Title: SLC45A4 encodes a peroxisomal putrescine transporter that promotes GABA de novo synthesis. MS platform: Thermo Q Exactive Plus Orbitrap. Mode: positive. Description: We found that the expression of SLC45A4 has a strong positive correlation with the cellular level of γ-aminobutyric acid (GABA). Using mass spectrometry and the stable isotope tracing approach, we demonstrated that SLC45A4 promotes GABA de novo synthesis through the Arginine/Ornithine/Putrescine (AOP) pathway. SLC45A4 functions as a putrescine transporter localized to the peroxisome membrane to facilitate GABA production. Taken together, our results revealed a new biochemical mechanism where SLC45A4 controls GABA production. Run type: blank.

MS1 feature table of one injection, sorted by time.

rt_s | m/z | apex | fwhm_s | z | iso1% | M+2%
2 | 193.001 | 2.9e4 | 8 | - | - | -
2 | 274.273 | 2.6e4 | 2 | - | - | -
3 | 172.097 | 2.4e4 | 2 | - | - | -
3 | 323.189 | 3.0e4 | 8 | - | - | -
3 | 284.206 | 2.9e4 | 9 | - | - | -
3 | 209.153 | 2.5e4 | 2 | - | - | -
3 | 316.320 | 2.5e4 | 6 | - | - | -
4 | 312.362 | 2.8e4 | 3 | - | - | -
5 | 432.387 | 3.7e4 | 4 | - | - | -
5 | 363.954 | 2.6e4 | 3 | - | - | -
5 | 142.122 | 3.2e4 | 4 | - | - | -
5 | 408.285 | 3.1e4 | 9 | - | - | -
5 | 358.011 | 2.7e4 | 3 | - | - | -
5 | 229.068 | 2.4e4 | 3 | - | - | -
5 | 324.237 | 2.9e4 | 3 | - | - | -
5 | 111.039 | 2.8e4 | 3 | - | - | -
5 | 136.940 | 2.7e4 | 10 | - | - | -
6 | 422.289 | 2.4e4 | 3 | - | - | -
6 | 158.117 | 2.7e4 | 3 | - | - | -
6 | 172.112 | 2.6e4 | 8 | - | - | -
6 | 223.191 | 3.0e4 | 6 | - | - | -
6 | 84.064 | 2.8e4 | 6 | - | - | -
6 | 213.109 | 2.6e4 | 3 | - | - | -
6 | 280.979 | 2.5e4 | 3 | - | - | -
6 | 266.174 | 2.3e4 | 2 | - | - | -
7 | 179.994 | 3.3e4 | 15 | - | - | -
7 | 110.060 | 3.3e4 | 10 | - | - | -
7 | 182.982 | 2.5e4 | 7 | - | - | -
8 | 463.937 | 2.2e4 | 2 | - | - | -
8 | 180.159 | 2.1e4 | 4 | - | - | -
8 | 289.917 | 2.9e4 | 11 | - | - | -
8 | 181.169 | 2.6e4 | 3 | - | - | -
8 | 296.206 | 2.8e4 | 8 | - | - | -
8 | 285.188 | 2.6e4 | 5 | - | - | -
9 | 253.923 | 3.0e4 | 3 | - | - | -
9 | 115.075 | 2.3e4 | 2 | - | - | -
9 | 132.089 | 3.0e4 | 7 | - | - | -
9 | 142.122 | 2.7e4 | 4 | - | - | -
9 | 101.108 | 3.1e4 | 12 | - | - | -
9 | 249.206 | 3.0e4 | 7 | - | - | -
9 | 197.176 | 2.6e4 | 4 | - | - | -
10 | 434.310 | 2.8e4 | 3 | - | - | -
10 | 257.135 | 2.7e4 | 3 | - | - | -
10 | 185.080 | 2.3e4 | 3 | - | - | -
10 | 181.133 | 2.7e4 | 7 | - | - | -
10 | 82.053 | 2.6e4 | 2 | - | - | -
10 | 432.387 | 2.5e4 | 4 | - | - | -
10 | 90.526 | 3.3e4 | 5 | - | - | -
10 | 120.056 | 3.0e4 | 7 | - | - | -
10 | 295.157 | 2.9e4 | 7 | - | - | -
10 | 80.050 | 2.8e4 | 3 | - | - | -
11 | 128.118 | 3.7e4 | 16 | - | - | -
11 | 132.065 | 2.4e4 | 3 | - | - | -
11 | 280.979 | 2.4e4 | 3 | - | - | -
12 | 258.169 | 2.9e4 | 2 | - | - | -
12 | 143.081 | 2.5e4 | 3 | - | - | -
12 | 229.068 | 2.4e4 | 4 | - | - | -
12 | 341.941 | 4.8e4 | 67 | - | - | -
12 | 200.128 | 2.9e4 | 2 | - | - | -
12 | 172.169 | 2.6e4 | 6 | - | - | -
12 | 274.170 | 2.6e4 | 11 | - | - | -
12 | 179.128 | 2.5e4 | 3 | - | - | -
12 | 316.320 | 2.5e4 | 3 | - | - | -
13 | 225.195 | 2.6e4 | 9 | - | - | -
13 | 145.133 | 3.1e4 | 10 | - | - | -
13 | 215.157 | 2.9e4 | 9 | - | - | -
13 | 84.064 | 2.9e4 | 6 | - | - | -
13 | 274.273 | 3.1e4 | 19 | - | - | -
13 | 182.009 | 2.8e4 | 11 | - | - | -
13 | 80.050 | 2.7e4 | 2 | - | - | -
13 | 184.889 | 2.7e4 | 3 | - | - | -
13 | 176.023 | 2.6e4 | 5 | - | - | -
13 | 167.013 | 2.5e4 | 2 | - | - | -
14 | 103.087 | 3.2e4 | 18 | - | - | -
14 | 270.278 | 2.6e4 | 3 | - | - | -
14 | 330.008 | 2.9e4 | 7 | - | - | -
14 | 444.959 | 2.5e4 | 3 | - | - | -
15 | 209.153 | 2.8e4 | 12 | - | - | -
15 | 303.977 | 2.7e4 | 9 | - | - | -
15 | 267.195 | 2.6e4 | 6 | - | - | -
15 | 363.227 | 2.6e4 | 11 | - | - | -
15 | 180.159 | 2.5e4 | 1 | - | - | -
15 | 193.001 | 2.5e4 | 6 | - | - | -
15 | 289.292 | 2.5e4 | 4 | - | - | -
15 | 155.117 | 3.9e4 | 18 | - | - | -
15 | 114.128 | 2.4e4 | 4 | - | - | -
16 | 266.196 | 2.4e4 | 5 | - | - | -
16 | 296.206 | 3.0e4 | 17 | - | - | -
16 | 532.160 | 2.6e4 | 6 | - | - | -
16 | 315.177 | 3.3e4 | 11 | - | - | -
16 | 422.289 | 2.9e4 | 5 | - | - | -
17 | 122.096 | 3.7e4 | 53 | - | - | -
17 | 310.200 | 3.2e4 | 10 | - | - | -
17 | 184.889 | 3.0e4 | 10 | - | - | -
17 | 133.101 | 2.5e4 | 3 | - | - | -
17 | 229.198 | 3.2e4 | 4 | - | - | -
17 | 296.917 | 3.1e4 | 6 | - | - | -
17 | 162.005 | 3.1e4 | 6 | - | - | -
17 | 466.979 | 3.1e4 | 16 | - | - | -
17 | 295.158 | 2.7e4 | 3 | - | - | -
17 | 168.052 | 2.4e4 | 3 | - | - | -
17 | 262.164 | 2.8e4 | 3 | - | - | -
17 | 266.174 | 2.8e4 | 7 | - | - | -
18 | 440.937 | 2.9e4 | 7 | - | - | -
18 | 231.099 | 2.6e4 | 7 | - | - | -
18 | 316.226 | 2.6e4 | 3 | - | - | -
19 | 120.056 | 2.8e4 | 9 | - | - | -
19 | 518.946 | 2.8e4 | 7 | - | - | -
19 | 179.128 | 2.6e4 | 6 | - | - | -
19 | 185.080 | 2.3e4 | 6 | - | - | -
20 | 287.220 | 3.1e4 | 15 | - | - | -
20 | 182.982 | 3.0e4 | 7 | - | - | -
20 | 80.050 | 3.0e4 | 5 | - | - | -
20 | 602.920 | 2.7e4 | 2 | - | - | -
20 | 249.205 | 2.7e4 | 4 | - | - | -
20 | 200.041 | 2.6e4 | 2 | - | - | -
20 | 111.039 | 3.6e4 | 4 | - | - | -
20 | 183.011 | 2.8e4 | 5 | - | - | -
20 | 130.123 | 2.4e4 | 3 | - | - | -
20 | 113.071 | 3.7e4 | 11 | - | - | -
21 | 229.235 | 2.7e4 | 6 | - | - | -
21 | 143.081 | 2.9e4 | 3 | - | - | -
21 | 164.115 | 2.5e4 | 4 | - | - | -
21 | 142.122 | 2.6e4 | 15 | - | - | -
21 | 229.198 | 2.6e4 | 5 | - | - | -
21 | 114.103 | 2.4e4 | 2 | - | - | -
22 | 344.227 | 3.0e4 | 26 | - | - | -
22 | 358.011 | 2.8e4 | 4 | - | - | -
22 | 167.013 | 2.6e4 | 3 | - | - | -
22 | 188.128 | 2.6e4 | 4 | - | - | -
22 | 270.278 | 2.9e4 | 3 | - | - | -
22 | 145.133 | 3.4e4 | 8 | - | - | -
23 | 242.961 | 3.1e4 | 2 | - | - | -
23 | 310.200 | 3.0e4 | 8 | - | - | -
23 | 444.959 | 2.7e4 | 6 | - | - | -
23 | 176.023 | 2.7e4 | 5 | - | - | -
23 | 133.101 | 2.8e4 | 6 | - | - | -
23 | 172.169 | 2.8e4 | 8 | - | - | -
24 | 422.289 | 2.9e4 | 4 | - | - | -
24 | 414.953 | 2.8e4 | 3 | - | - | -
24 | 126.022 | 2.8e4 | 6 | - | - | -
24 | 172.097 | 3.3e4 | 8 | - | - | -
24 | 101.108 | 3.2e4 | 12 | - | - | -
24 | 257.135 | 2.8e4 | 14 | - | - | -
24 | 80.948 | 2.7e4 | 6 | - | - | -
24 | 152.100 | 2.4e4 | 4 | - | - | -
24 | 84.064 | 2.4e4 | 3 | - | - | -
25 | 225.109 | 3.3e4 | 2 | - | - | -
25 | 115.117 | 3.2e4 | 14 | - | - | -
25 | 182.982 | 3.2e4 | 4 | - | - | -
25 | 445.383 | 2.7e4 | 12 | - | - | -
25 | 424.962 | 3.0e4 | 11 | - | - | -
25 | 267.171 | 3.0e4 | 15 | - | - | -
25 | 248.965 | 2.8e4 | 3 | - | - | -
25 | 358.011 | 2.8e4 | 3 | - | - | -
25 | 115.075 | 2.7e4 | 2 | - | - | -
25 | 463.937 | 2.4e4 | 3 | - | - | -
26 | 290.943 | 2.8e4 | 5 | - | - | -
26 | 602.920 | 2.7e4 | 5 | - | - | -
26 | 84.081 | 2.2e4 | 3 | - | - | -
26 | 165.091 | 3.9e4 | 61 | - | - | -
26 | 287.220 | 3.5e4 | 46 | - | - | -
26 | 111.039 | 3.4e4 | 9 | - | - | -
26 | 141.138 | 3.1e4 | 9 | - | - | -
26 | 286.248 | 2.7e4 | 7 | - | - | -
26 | 138.091 | 2.9e4 | 16 | - | - | -
26 | 381.109 | 2.8e4 | 4 | - | - | -
26 | 209.153 | 2.6e4 | 5 | - | - | -
27 | 132.089 | 3.3e4 | 13 | - | - | -
27 | 208.154 | 2.9e4 | 29 | - | - | -
27 | 280.979 | 3.2e4 | 7 | - | - | -
27 | 414.952 | 2.8e4 | 2 | - | - | -
27 | 157.133 | 2.8e4 | 11 | - | - | -
27 | 125.107 | 2.8e4 | 8 | - | - | -
27 | 444.959 | 2.5e4 | 3 | - | - | -
27 | 279.958 | 2.5e4 | 5 | - | - | -
27 | 296.918 | 2.3e4 | 2 | - | - | -
27 | 225.195 | 3.1e4 | 11 | - | - | -
27 | 247.968 | 3.0e4 | 20 | - | - | -
27 | 231.099 | 2.7e4 | 10 | - | - | -
27 | 215.157 | 2.6e4 | 8 | - | - | -
28 | 274.170 | 3.2e4 | 15 | - | - | -
28 | 268.211 | 3.2e4 | 8 | - | - | -
28 | 274.273 | 3.1e4 | 2 | - | - | -
28 | 228.159 | 2.6e4 | 4 | - | - | -
28 | 229.068 | 2.4e4 | 2 | - | - | -
28 | 302.195 | 3.6e4 | 49 | - | - | -
28 | 201.073 | 2.3e4 | 3 | - | - | -
28 | 520.917 | 3.4e4 | 28 | - | - | -
28 | 315.083 | 2.9e4 | 5 | - | - | -
28 | 295.157 | 2.8e4 | 7 | - | - | -
28 | 348.977 | 2.7e4 | 8 | - | - | -
28 | 200.041 | 2.6e4 | 8 | - | - | -
29 | 184.889 | 2.8e4 | 9 | - | - | -
29 | 168.052 | 2.5e4 | 5 | - | - | -
29 | 229.235 | 2.4e4 | 2 | - | - | -
30 | 381.109 | 3.3e4 | 4 | - | - | -
30 | 150.112 | 3.2e4 | 51 | - | - | -
30 | 180.138 | 3.4e4 | 34 | - | - | -
30 | 167.055 | 2.9e4 | 16 | - | - | -
